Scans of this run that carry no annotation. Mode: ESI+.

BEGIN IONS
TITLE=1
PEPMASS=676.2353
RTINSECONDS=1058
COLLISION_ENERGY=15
109.1011 12
121.0284 14
149.0233 88
150.0275 9
193.0494 77
194.0522 7
257.1158 16
301.1426 33
302.1451 6
341.0647 36
342.0686 6
385.0899 57
386.0933 11
493.1801 7
493.1913 4
533.1024 20
641.1954 13
642.2020 5
659.2086 100
660.2111 37
661.2141 7
END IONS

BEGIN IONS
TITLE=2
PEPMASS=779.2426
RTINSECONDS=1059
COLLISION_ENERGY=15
121.0283 3
149.0248 9
150.1339 3
163.0348 4
163.0433 5
177.0930 3
193.0501 7
207.0611 3
207.0673 6
237.0749 3
281.0941 5
355.0814 3
358.3750 6
385.0836 7
385.0965 5
386.0937 3
429.1255 5
430.3891 3
440.1586 3
509.4358 4
509.4523 4
537.4769 3
577.1303 4
579.3560 3
651.6035 3
664.7744 3
703.2238 3
779.2443 100
END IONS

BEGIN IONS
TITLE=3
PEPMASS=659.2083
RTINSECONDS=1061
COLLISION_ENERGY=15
109.1011 9
121.0280 18
149.0234 100
193.0493 61
194.0528 7
237.0755 5
257.1170 6
301.1423 6
341.0645 28
385.0885 15
533.1044 10
659.2074 75
END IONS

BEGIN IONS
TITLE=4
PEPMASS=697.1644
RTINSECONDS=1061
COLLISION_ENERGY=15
147.0786 8
149.0228 18
149.0274 13
191.0607 9
193.0475 47
237.0761 51
250.2626 9
282.2719 9
307.2715 9
311.2951 48
312.3007 14
324.0028 10
324.9818 12
341.0180 16
348.3625 8
385.0954 13
429.1211 22
453.3541 11
537.4941 10
550.4953 13
551.5106 9
551.6210 9
557.1476 10
577.1248 16
579.1423 11
599.1208 8
621.1551 13
697.1606 100
END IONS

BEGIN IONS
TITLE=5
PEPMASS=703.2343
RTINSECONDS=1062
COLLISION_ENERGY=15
109.1010 12
121.0289 16
139.0390 5
149.0235 100
150.0270 10
193.0490 75
194.0534 8
237.0692 8
237.0758 23
257.1156 16
301.1443 7
341.0626 23
342.0670 5
385.0883 24
385.0971 8
429.1142 11
494.1833 4
577.1250 30
577.1396 19
578.1205 5
578.1353 18
579.1393 6
703.2345 97
END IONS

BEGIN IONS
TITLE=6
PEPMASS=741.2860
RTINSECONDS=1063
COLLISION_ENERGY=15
109.1011 25
121.0282 16
149.0234 100
150.0253 5
193.0490 75
194.0549 5
237.0737 7
257.1131 9
257.1204 10
301.1431 8
325.0710 4
341.0581 8
341.0662 24
342.0749 5
449.1520 6
467.1602 8
467.1706 14
723.2834 5
741.2865 79
END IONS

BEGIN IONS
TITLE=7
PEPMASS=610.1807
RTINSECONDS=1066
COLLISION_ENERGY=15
147.0655 19
149.0454 5
207.0321 6
221.0841 42
222.0852 11
250.9661 7
265.0197 8
266.9987 65
267.9990 20
268.9973 12
281.0505 47
282.0505 13
283.0483 5
285.0102 5
326.9642 11
355.0688 100
356.0700 30
357.0659 16
358.0665 5
400.9832 21
401.9843 8
415.0344 7
610.1809 5
END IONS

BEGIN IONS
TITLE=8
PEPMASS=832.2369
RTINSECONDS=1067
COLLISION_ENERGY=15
147.0659 16
149.0451 5
193.0487 10
207.0320 22
221.0841 47
222.0829 5
223.0813 5
266.9984 39
267.9993 8
281.0506 75
282.0509 20
283.0484 10
326.9648 12
341.0171 24
342.0171 8
355.0685 100
356.0695 36
357.0654 18
400.9834 14
415.0356 15
429.0870 9
430.0853 5
503.1057 6
832.2354 9
END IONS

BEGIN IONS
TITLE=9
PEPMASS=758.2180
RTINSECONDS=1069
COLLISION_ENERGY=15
109.1009 7
147.0657 25
149.0232 21
149.0450 8
193.0494 21
207.0321 19
221.0839 31
257.1168 6
266.9989 11
281.0504 100
282.0510 25
283.0487 11
301.1421 15
326.9652 16
341.0164 46
341.0637 9
342.0160 11
343.0145 9
355.0680 17
415.0353 14
416.0349 7
429.0879 13
467.1682 11
503.1044 10
504.1056 6
741.2833 21
742.2917 10
758.2187 9
END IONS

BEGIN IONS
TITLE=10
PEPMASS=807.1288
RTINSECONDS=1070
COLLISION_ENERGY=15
111.0465 2
120.8773 1
149.0237 5
153.0525 1
184.0698 2
193.0502 8
207.0632 1
237.0718 4
255.2296 1
325.0665 2
341.0641 4
429.1133 1
505.7107 1
524.4767 1
535.4582 1
537.4882 3
549.4805 1
563.2691 1
617.2654 2
628.4544 2
635.4825 1
648.5167 1
650.0141 1
771.5813 1
791.2949 2
792.2939 2
805.4779 1
807.1315 100
END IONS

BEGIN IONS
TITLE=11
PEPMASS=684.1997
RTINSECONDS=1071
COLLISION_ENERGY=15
147.0656 25
149.0446 6
207.0317 34
208.0332 7
221.0842 46
222.0844 10
266.9992 28
267.9992 5
268.9972 4
281.0503 24
282.0507 7
324.9805 5
324.9876 10
325.9871 4
341.0170 100
342.0168 33
343.0144 18
355.0687 38
356.0687 10
400.9808 9
400.9899 5
401.9816 4
429.0869 47
430.0883 19
431.0856 12
684.2004 9
END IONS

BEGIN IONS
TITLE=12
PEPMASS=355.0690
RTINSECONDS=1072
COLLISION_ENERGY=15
178.9609 7
178.9685 5
222.9337 5
222.9399 5
250.9669 75
251.9656 17
251.9730 4
252.9698 16
254.9490 5
266.9991 100
267.9967 21
268.0059 6
268.9753 10
268.9836 5
268.9952 15
269.0013 6
269.9963 7
311.2496 8
324.9836 14
325.9865 8
326.9652 12
341.0186 6
355.0717 6
END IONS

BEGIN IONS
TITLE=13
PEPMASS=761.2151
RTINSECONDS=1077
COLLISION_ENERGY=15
147.0653 49
149.0234 16
193.0499 17
207.0314 38
221.0831 38
223.0807 20
267.0004 22
281.0458 33
281.0516 100
282.0509 70
283.0418 30
283.0494 63
284.0511 17
326.9668 30
341.0145 32
341.0222 15
342.0165 30
343.0086 17
343.0158 48
355.0744 13
356.0694 17
357.0680 16
417.0309 21
430.0879 20
431.0839 21
505.1026 21
743.2928 13
761.2202 22
END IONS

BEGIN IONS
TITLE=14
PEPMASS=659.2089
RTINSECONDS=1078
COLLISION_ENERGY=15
109.1009 9
121.0285 21
149.0233 100
150.0262 10
193.0492 74
194.0541 7
257.1188 7
301.1429 9
341.0638 28
342.0713 5
385.0909 17
533.1060 8
659.2087 77
END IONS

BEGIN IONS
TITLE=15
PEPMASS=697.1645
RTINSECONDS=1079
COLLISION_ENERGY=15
109.1015 9
149.0212 17
149.0626 3
193.0482 14
219.0627 4
221.0864 4
258.2762 3
281.0962 3
281.1108 3
297.0424 8
310.8619 4
311.2870 5
311.2957 14
312.8051 3
325.0724 3
341.0186 3
341.0628 4
341.3840 4
355.0617 4
425.3256 3
429.1111 3
461.5571 4
511.4648 3
561.3630 4
577.1272 6
593.2715 4
621.1603 5
697.1635 100
END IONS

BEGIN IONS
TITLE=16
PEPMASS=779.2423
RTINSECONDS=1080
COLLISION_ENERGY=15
100.9021 4
135.0433 2
149.0233 9
163.0404 3
193.0487 12
207.0649 14
281.3125 2
282.1015 3
289.9703 3
358.0600 3
385.0868 5
399.1095 3
429.1143 5
469.3307 2
511.1963 3
523.4741 4
533.0984 2
537.4922 4
574.8771 3
577.1322 4
587.7379 3
599.2294 3
653.9320 2
659.2136 2
706.6390 2
750.8120 2
777.1869 3
779.2404 100
END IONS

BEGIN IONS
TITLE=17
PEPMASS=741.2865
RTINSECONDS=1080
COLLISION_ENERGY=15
103.0165 4
109.1006 11
121.0283 9
149.0209 36
149.0247 57
193.0496 88
194.0534 6
237.0734 8
239.1073 5
257.1177 5
297.0384 4
301.1420 14
302.1461 5
341.0653 34
342.0639 7
385.0912 4
423.1347 7
423.1461 8
431.1495 4
449.1685 5
467.1585 8
467.1727 12
553.1141 4
575.2584 4
615.1804 4
665.9470 4
693.3300 4
741.2833 100
END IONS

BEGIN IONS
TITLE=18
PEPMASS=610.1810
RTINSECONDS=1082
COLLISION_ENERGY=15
147.0652 21
149.0452 6
207.0318 7
221.0842 46
222.0841 10
250.9675 6
265.0184 7
266.9984 74
267.9994 14
268.9964 10
281.0497 48
282.0513 12
283.0478 8
285.0085 4
326.9643 12
355.0681 100
356.0696 32
357.0671 20
400.9835 25
401.9820 8
402.9801 5
415.0323 7
END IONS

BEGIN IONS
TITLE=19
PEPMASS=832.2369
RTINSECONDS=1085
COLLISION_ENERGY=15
147.0657 17
149.0230 7
149.0450 6
193.0489 9
207.0334 15
221.0846 45
222.0841 7
223.0812 5
266.9987 29
268.0024 6
281.0500 70
282.0518 15
283.0488 7
326.9645 13
341.0155 24
341.0251 5
342.0196 7
343.0102 4
355.0684 100
356.0692 31
357.0647 22
400.9830 9
415.0350 15
429.0843 10
503.0998 5
814.2039 6
815.2049 5
832.2346 12
END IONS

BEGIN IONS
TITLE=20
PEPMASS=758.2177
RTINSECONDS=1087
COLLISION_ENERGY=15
109.1008 6
147.0656 23
149.0229 20
193.0495 25
207.0316 16
221.0838 28
222.0849 6
266.9991 11
281.0503 100
282.0498 23
283.0480 12
301.1424 14
326.9656 15
327.9665 5
341.0169 39
341.0637 8
342.0159 14
355.0689 16
415.0341 16
429.0879 12
430.0873 7
467.1651 10
503.1037 10
504.1054 6
741.2845 24
742.2795 5
742.2953 8
758.2171 9
END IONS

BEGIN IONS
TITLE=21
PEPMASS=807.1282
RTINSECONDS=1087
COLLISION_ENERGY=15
121.0310 1
149.0223 4
178.0581 1
184.0717 1
193.0470 2
257.1187 1
296.8698 1
301.1461 1
312.2231 1
313.2687 1
341.0665 1
489.4249 1
491.1862 1
523.4730 2
537.4789 2
549.4821 1
551.4957 1
565.5184 1
572.4370 1
642.2982 1
657.7173 1
710.7970 1
780.7046 1
781.6058 1
788.2341 1
791.2822 2
802.9860 1
807.1281 100
END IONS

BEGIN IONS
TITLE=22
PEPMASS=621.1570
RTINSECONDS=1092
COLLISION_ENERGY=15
121.0284 18
149.0231 100
150.0261 8
193.0490 70
194.0531 6
237.0772 12
341.0630 11
385.0842 9
385.0933 10
386.0948 4
429.1126 7
533.1057 4
577.1304 47
578.1340 15
621.1567 87
END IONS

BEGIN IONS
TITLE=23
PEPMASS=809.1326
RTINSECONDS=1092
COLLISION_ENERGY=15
149.0231 45
193.0486 70
237.0750 69
239.1053 8
300.0579 21
341.0641 12
385.0861 16
399.1120 13
426.2963 8
436.7410 8
498.2943 10
524.4803 7
537.4700 7
537.4899 7
538.4765 9
538.4836 17
565.5101 12
568.4970 8
577.1381 12
601.1230 7
725.2020 9
769.1157 11
776.2134 8
791.2990 7
793.2973 7
807.1075 10
807.1237 8
809.1425 100
END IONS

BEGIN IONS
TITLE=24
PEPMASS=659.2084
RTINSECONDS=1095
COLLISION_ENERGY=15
109.1015 9
121.0283 16
149.0235 100
150.0272 9
193.0495 51
194.0533 7
237.0765 4
257.1173 5
301.1394 4
341.0651 22
342.0695 5
385.0897 17
493.1806 5
533.1042 10
659.2084 66
END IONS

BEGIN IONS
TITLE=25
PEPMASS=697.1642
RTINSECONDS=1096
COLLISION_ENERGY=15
121.0281 7
149.0224 7
149.0280 8
193.0480 11
227.1976 5
237.0742 12
281.0594 4
310.3052 3
311.2887 10
311.2961 16
312.2930 3
313.2748 4
341.0628 9
343.0192 3
343.3799 3
385.0802 3
411.3024 3
438.3150 3
473.1466 4
518.2698 3
551.5160 4
577.1287 7
582.9918 3
621.1595 7
635.9681 3
660.6526 5
680.4413 4
697.1647 100
END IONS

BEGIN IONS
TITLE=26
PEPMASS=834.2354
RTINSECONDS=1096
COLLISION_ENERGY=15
147.0648 22
207.0307 17
221.0840 54
222.0826 11
222.0887 7
223.0812 6
266.9984 35
267.9998 13
268.9966 13
281.0497 82
282.0493 32
282.0575 7
283.0454 15
283.0526 13
326.9666 17
341.0172 24
342.0170 18
343.0147 15
355.0687 100
356.0692 72
357.0668 52
358.0655 15
415.0359 8
417.0285 8
429.0833 12
431.0811 6
834.2269 11
834.2412 7
END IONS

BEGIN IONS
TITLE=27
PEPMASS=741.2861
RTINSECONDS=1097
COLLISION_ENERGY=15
109.1005 16
121.0286 11
149.0233 100
149.0595 4
150.0237 8
163.0401 7
193.0497 68
237.0727 7
237.0802 5
257.1171 19
281.0476 6
297.0384 7
301.1426 24
302.1464 8
319.1454 5
341.0617 17
341.0719 18
342.0678 10
449.1505 8
467.1713 10
741.2872 38
END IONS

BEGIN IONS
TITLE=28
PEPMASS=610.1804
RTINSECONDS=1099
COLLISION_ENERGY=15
147.0653 22
149.0442 8
207.0317 6
221.0843 44
222.0839 6
250.9670 8
265.0188 5
266.9990 69
267.9987 18
268.9963 11
281.0504 52
282.0518 13
283.0469 6
326.9650 10
355.0686 100
356.0688 32
357.0670 18
384.9521 5
400.9830 23
401.9845 8
402.9786 5
415.0349 6
610.1840 6
END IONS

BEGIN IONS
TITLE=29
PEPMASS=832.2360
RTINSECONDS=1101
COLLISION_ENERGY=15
147.0657 18
149.0228 4
149.0448 6
193.0497 15
207.0313 18
221.0842 51
222.0854 9
266.9990 34
267.9983 6
281.0504 73
282.0514 18
283.0425 4
283.0505 6
326.9636 10
341.0168 23
342.0132 5
343.0171 4
355.0681 100
356.0694 28
357.0674 15
400.9819 12
415.0345 14
416.0334 4
429.0884 11
503.1030 6
832.2382 14
END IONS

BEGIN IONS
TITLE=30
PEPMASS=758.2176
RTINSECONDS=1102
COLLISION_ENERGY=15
147.0653 26
149.0235 21
193.0486 23
207.0322 20
221.0843 28
222.0850 5
266.9990 12
281.0505 100
282.0504 23
283.0466 13
301.1422 17
324.9867 6
326.9651 15
341.0162 46
341.0666 6
342.0176 10
343.0168 6
355.0685 13
415.0338 14
416.0324 5
429.0851 11
467.1704 8
503.1042 12
741.2845 20
741.3006 6
742.2803 7
742.3013 6
758.2184 10
END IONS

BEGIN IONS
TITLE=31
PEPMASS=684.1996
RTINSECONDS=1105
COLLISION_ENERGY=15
147.0656 21
149.0457 6
207.0322 32
208.0327 9
221.0838 44
222.0860 6
225.0426 5
266.9983 24
267.9985 7
281.0507 28
282.0528 7
283.0490 4
324.9848 15
341.0168 100
342.0176 34
343.0151 19
355.0685 36
356.0681 12
357.0683 8
359.0263 6
400.9834 13
401.9829 5
429.0860 43
430.0882 15
431.0813 7
684.2010 11
END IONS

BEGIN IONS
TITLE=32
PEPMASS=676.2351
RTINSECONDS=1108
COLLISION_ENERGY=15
109.1007 13
121.0288 14
149.0235 100
150.0275 8
193.0496 79
194.0518 8
257.1163 11
301.1429 37
302.1472 5
341.0649 36
342.0701 8
385.0900 52
386.0935 13
493.1844 11
494.1864 5
533.1041 19
534.1073 7
641.1989 13
642.2006 5
659.2081 97
660.2132 42
661.2115 6
END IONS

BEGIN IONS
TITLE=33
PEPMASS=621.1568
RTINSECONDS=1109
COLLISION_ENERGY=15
121.0286 20
149.0232 100
150.0259 10
193.0496 72
194.0516 7
219.0647 4
237.0751 13
341.0629 9
341.0699 5
385.0905 22
386.0950 5
429.1143 8
577.1323 47
578.1307 15
621.1563 95
END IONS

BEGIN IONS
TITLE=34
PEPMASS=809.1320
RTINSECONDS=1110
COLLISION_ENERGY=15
105.0694 8
121.0273 13
149.0200 7
149.0254 37
149.0585 11
193.0491 89
215.0289 7
237.0738 31
257.1171 7
319.1549 11
321.2961 7
343.2483 8
385.0882 46
397.4229 7
429.1086 9
445.9435 6
536.4683 8
537.4473 8
537.4725 8
537.4855 16
538.4975 9
549.4905 6
551.4480 8
551.5088 8
717.8372 8
769.1893 9
807.1260 38
809.1318 100
END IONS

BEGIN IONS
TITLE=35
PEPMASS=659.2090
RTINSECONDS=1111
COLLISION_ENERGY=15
109.1016 7
121.0284 20
149.0232 100
150.0257 8
193.0495 66
194.0522 9
257.1172 4
301.1412 7
341.0638 27
342.0708 7
385.0915 19
533.1053 6
659.2094 61
END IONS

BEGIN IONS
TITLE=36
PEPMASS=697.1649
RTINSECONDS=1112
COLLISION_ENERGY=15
105.0347 6
133.0871 7
147.1171 3
149.0228 12
149.0634 7
193.0486 10
207.0302 3
227.1992 5
237.0705 6
237.2250 4
238.0739 7
266.2914 3
271.9922 5
302.1251 4
311.2884 6
311.2968 13
312.3009 3
385.0890 5
429.1149 5
439.0104 5
454.3636 4
551.5089 4
577.1298 7
577.1425 3
578.1296 6
621.1458 4
680.6515 3
697.1637 100
END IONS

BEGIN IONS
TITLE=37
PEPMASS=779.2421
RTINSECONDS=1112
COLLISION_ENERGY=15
151.9772 2
153.0546 2
175.1479 3
193.0513 5
207.0655 4
223.0541 2
224.0715 2
236.1520 2
237.0739 4
269.9990 2
275.1246 3
328.1860 3
334.1318 2
385.0858 2
435.9077 2
470.4355 3
509.4529 2
509.4650 2
519.2267 2
521.4609 4
523.4694 3
535.4634 2
577.1300 3
628.7167 2
668.1818 2
686.6197 2
690.6833 2
779.2437 100
END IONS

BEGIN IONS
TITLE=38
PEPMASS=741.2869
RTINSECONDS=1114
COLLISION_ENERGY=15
109.1010 28
110.1043 4
121.0280 25
149.0226 100
150.0266 8
193.0504 88
194.0488 4
194.0553 8
237.0690 7
237.0755 13
237.0819 7
257.1173 20
301.1420 26
302.1415 6
325.0713 5
341.0602 8
341.0673 22
342.0700 6
423.1321 5
423.1430 6
429.1158 6
467.1605 9
467.1783 8
638.8903 7
646.1765 4
716.5815 5
741.2781 46
741.2941 50
END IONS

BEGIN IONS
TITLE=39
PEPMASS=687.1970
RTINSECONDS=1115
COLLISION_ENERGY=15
147.0643 37
207.0309 56
208.0314 24
209.0283 24
221.0833 42
222.0863 37
223.0821 24
266.9988 16
268.0000 25
268.9955 44
281.0505 30
282.0491 22
283.0475 16
324.9867 17
326.9846 17
341.0178 69
342.0166 44
342.0253 29
343.0138 100
344.0163 32
345.0137 22
356.0667 26
357.0675 43
430.0854 23
431.0814 39
431.0920 21
432.0890 16
687.2044 16
END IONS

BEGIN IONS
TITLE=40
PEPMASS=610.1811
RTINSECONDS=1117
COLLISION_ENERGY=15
147.0654 21
149.0450 6
207.0311 6
221.0845 45
222.0852 9
223.0824 7
265.0190 9
266.9981 75
267.9980 11
268.9967 8
281.0508 53
282.0512 12
283.0461 6
285.0090 6
326.9655 11
355.0687 100
356.0699 32
357.0655 20
400.9831 21
401.9782 5
401.9867 6
415.0374 7
END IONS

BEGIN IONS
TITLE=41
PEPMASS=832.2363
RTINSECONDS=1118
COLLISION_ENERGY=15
147.0651 21
149.0229 6
149.0454 6
193.0501 10
207.0324 27
208.0348 5
221.0833 51
222.0847 12
266.9989 41
268.9939 5
281.0500 81
282.0500 16
283.0468 6
299.0602 7
324.9843 5
326.9639 15
341.0107 8
341.0184 24
342.0167 9
355.0685 100
356.0682 37
357.0655 12
359.0256 5
400.9814 7
415.0319 7
416.0363 7
429.0852 9
832.2369 12
END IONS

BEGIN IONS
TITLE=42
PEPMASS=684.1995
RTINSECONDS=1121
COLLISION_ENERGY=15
147.0650 24
149.0454 5
207.0325 32
208.0329 6
221.0839 41
222.0844 11
225.0426 4
266.9994 26
281.0505 27
282.0514 8
324.9846 14
325.9844 5
341.0168 100
342.0170 28
343.0146 18
355.0678 33
356.0674 10
357.0659 7
400.9819 13
429.0870 43
430.0885 15
431.0862 11
684.2007 9
END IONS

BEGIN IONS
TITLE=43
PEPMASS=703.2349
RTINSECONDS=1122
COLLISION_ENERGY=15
109.1007 12
121.0285 16
149.0233 100
150.0275 8
193.0490 87
194.0529 8
237.0759 36
257.1163 10
301.1441 9
341.0634 18
385.0890 18
386.0905 6
429.1173 11
533.1104 6
577.1326 50
578.1335 24
703.2344 70
END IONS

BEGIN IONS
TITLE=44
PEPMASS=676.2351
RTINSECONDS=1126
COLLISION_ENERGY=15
109.1016 12
121.0284 13
149.0233 81
150.0260 7
193.0490 64
194.0514 7
194.0565 4
257.1170 14
301.1431 29
302.1450 7
341.0651 35
342.0677 5
385.0903 46
386.0937 11
493.1829 8
533.0984 7
533.1123 7
641.1967 12
642.2045 4
659.2084 100
660.2004 11
660.2130 35
661.2111 5
END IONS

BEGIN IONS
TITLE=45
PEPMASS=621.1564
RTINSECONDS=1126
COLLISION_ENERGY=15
121.0287 21
149.0232 100
150.0265 8
193.0495 58
194.0529 6
219.0649 5
237.0751 15
325.0697 5
341.0634 13
385.0897 21
386.0908 6
429.1175 9
577.1314 42
578.1341 14
621.1555 75
END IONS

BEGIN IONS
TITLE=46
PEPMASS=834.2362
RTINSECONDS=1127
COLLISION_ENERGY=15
147.0653 29
149.0447 9
207.0320 21
208.0311 12
221.0841 64
222.0850 24
223.0807 10
266.9994 43
267.9997 10
281.0497 80
282.0508 42
283.0443 12
283.0521 18
341.0171 38
342.0170 17
343.0191 11
355.0689 100
356.0622 22
356.0697 49
357.0646 45
401.9840 8
402.9802 9
415.0348 8
416.0338 11
429.0852 10
430.0889 8
431.0858 8
834.2370 20
END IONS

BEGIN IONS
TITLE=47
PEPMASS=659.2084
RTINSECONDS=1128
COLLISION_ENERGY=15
109.1017 9
121.0284 17
149.0235 100
150.0268 7
193.0494 68
237.0741 5
257.1169 9
301.1447 4
341.0640 25
385.0893 19
493.1835 4
533.1086 8
659.2089 70
END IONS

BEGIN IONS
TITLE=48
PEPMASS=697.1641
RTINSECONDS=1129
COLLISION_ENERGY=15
149.0219 9
149.0608 5
193.0522 11
194.0535 4
207.0625 2
237.0744 8
251.0900 2
257.1096 2
281.0511 3
286.1828 2
311.2942 8
311.3008 6
312.2934 4
312.3002 3
314.2175 3
332.0571 4
347.3067 3
429.1155 7
561.3893 4
577.1175 8
577.1354 9
621.1582 7
621.1713 3
663.6700 3
665.1818 3
678.6806 3
681.6608 3
697.1641 100
END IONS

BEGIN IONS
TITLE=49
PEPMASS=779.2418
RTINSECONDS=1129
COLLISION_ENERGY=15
112.8962 2
121.0992 3
149.0225 4
149.0275 3
163.0374 5
207.0677 5
216.1358 2
221.8586 4
237.0775 3
241.1951 2
301.1388 3
341.0579 3
341.0664 2
375.6960 2
377.2466 5
385.0904 5
430.1287 2
467.1169 2
509.4585 2
541.5094 3
555.2077 2
577.1366 4
687.2256 2
703.2448 2
731.9655 3
760.4455 2
777.5853 2
779.2413 100
END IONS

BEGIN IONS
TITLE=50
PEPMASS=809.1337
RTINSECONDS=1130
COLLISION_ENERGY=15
149.0235 30
149.0631 5
150.0255 7
193.0472 58
196.0905 5
215.0325 6
237.0762 34
257.1195 6
283.2658 6
313.0700 7
319.1498 5
356.3111 6
400.9868 6
474.0477 6
523.4709 8
537.4834 9
538.5966 6
549.4818 8
550.9882 6
559.7895 5
565.5267 7
577.1347 7
594.0377 5
768.0211 7
791.2693 8
791.2963 11
807.1339 23
809.1428 100
END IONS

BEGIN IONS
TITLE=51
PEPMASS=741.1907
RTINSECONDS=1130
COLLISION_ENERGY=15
107.0880 5
109.1009 19
121.0295 26
122.0331 4
149.0236 100
150.0271 19
193.0488 84
194.0560 13
237.0758 6
257.1174 15
258.1202 9
301.1411 21
302.1421 5
319.1535 6
321.1653 4
341.0644 30
423.1430 4
425.1422 5
449.1562 5
467.1692 8
532.2275 4
575.2637 7
579.1222 4
621.1556 6
741.1898 24
END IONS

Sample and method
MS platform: Waters SYNAPT G2-S
